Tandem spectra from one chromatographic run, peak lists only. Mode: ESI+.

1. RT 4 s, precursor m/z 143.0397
[78.9973/56|84.9598/511|97.0077/238|102.0130/78|102.9702/84|120.0237/1000]

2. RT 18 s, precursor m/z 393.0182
[104.9390/42|124.9375/841|136.0619/73|142.9481/1000|159.0281/325|181.0098/922|256.9799/751|291.0693/43|374.0241/42|393.0175/403]

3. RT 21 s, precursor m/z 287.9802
[122.9980/61|154.9414/253|172.9524/543|287.9813/1000]

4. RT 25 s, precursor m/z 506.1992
[70.0655/49|113.0708/44|132.0446/62|218.1296/48|244.1080/327|246.1239/40|341.1361/360|359.1465/1000|360.1500/69|377.1569/452|378.1586/46]

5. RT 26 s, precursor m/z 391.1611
[101.0614/32|104.9926/35|118.9452/35|132.0433/41|161.0714/152|214.0324/42|216.8105/41|244.1080/229|347.1695/248|391.1613/1000]

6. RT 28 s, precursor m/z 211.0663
[147.0302/51|149.0460/86|192.0517/1000|193.0353/82|193.0545/290|211.0656/52]

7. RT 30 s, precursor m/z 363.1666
[83.0605/36|152.0568/797|161.0709/53|216.1134/637|217.1162/53|234.1241/66|317.1625/97|319.1767/279|363.1666/1000]

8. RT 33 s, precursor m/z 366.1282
[62.9430/44|120.0447/213|125.0010/40|142.0642/39|152.0573/62|181.0577/43|218.1285/340|219.1322/73|304.1520/49|313.3782/50|323.1230/199|366.1295/1000]

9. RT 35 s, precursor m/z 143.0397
[78.9972/62|84.9599/373|97.0077/245|102.0129/77|102.9702/83|120.0237/1000]

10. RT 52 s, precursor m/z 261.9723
[108.0569/106|134.0602/165|135.0679/1000|136.0714/41|261.9722/478]

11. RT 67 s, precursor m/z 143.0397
[78.9973/60|84.9599/486|97.0077/234|102.0129/79|102.9703/61|120.0237/1000]

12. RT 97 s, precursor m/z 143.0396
[78.9972/72|84.9598/472|97.0077/246|102.0130/72|102.9703/74|120.0236/1000]

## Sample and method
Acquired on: Q Exactive
Preparation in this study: Sigma standard mixtures with sulfadimethoxine as internal standard; C18 reversed-phase UHPLC on Thermo Q Exactive, LC-MS/MS, 5 µL injection.
This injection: material: Sigma chemical standard mixture; run type: standard; method: C18 reversed-phase UHPLC, Q Exactive, LC-MS/MS
Dataset: ONR - Primary - Standards
Accession: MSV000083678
